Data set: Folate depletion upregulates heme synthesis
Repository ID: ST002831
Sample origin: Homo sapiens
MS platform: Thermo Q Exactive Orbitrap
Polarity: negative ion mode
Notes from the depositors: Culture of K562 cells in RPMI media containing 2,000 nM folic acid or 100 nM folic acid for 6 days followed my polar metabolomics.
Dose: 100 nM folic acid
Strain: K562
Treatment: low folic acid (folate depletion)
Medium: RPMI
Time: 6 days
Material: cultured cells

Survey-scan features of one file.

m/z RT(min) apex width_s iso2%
229.048 2.14 1.2e5 6 -
268.082 2.14 1.2e5 6 -
136.040 2.14 1.1e5 11 -
541.080 2.14 9.1e4 6 -
700.531 2.14 8.7e4 9 -
379.078 2.14 8.3e4 13 -
264.015 2.16 1.2e5 10 -
230.030 2.16 9.9e4 6 -
277.056 2.18 6.0e5 12 -
140.035 2.18 6.0e5 21 -
188.056 2.18 5.9e5 11 -
323.088 2.18 4.3e5 10 -
126.019 2.18 3.8e5 13 -
352.067 2.18 3.6e5 13 -
182.009 2.18 3.5e5 11 -
228.160 2.18 3.5e5 6 -
325.068 2.18 3.2e5 20 -
226.072 2.18 3.1e5 16 -
228.039 2.18 2.3e5 5 -
346.041 2.18 2.1e5 7 -
113.012 2.18 2.1e5 15 -
338.052 2.18 2.0e5 27 -
170.028 2.18 1.9e5 9 -
390.067 2.18 1.5e5 12 -
344.035 2.18 9.7e4 9 -
319.057 2.18 9.4e4 6 -
270.024 2.18 8.5e4 4 -
327.072 2.20 5.9e5 7 -
359.062 2.20 1.6e5 26 -
231.123 2.20 1.4e5 4 -
503.103 2.20 1.3e5 9 -
263.067 2.20 1.1e5 11 -
359.109 2.20 9.6e4 9 -
328.030 2.20 7.5e4 13 -
195.989 2.22 6.4e5 11 -
213.004 2.22 6.4e5 13 -
333.091 2.22 6.1e5 6 13
319.067 2.22 5.2e5 10 -
339.072 2.22 4.7e5 9 -
195.030 2.22 3.8e5 13 -
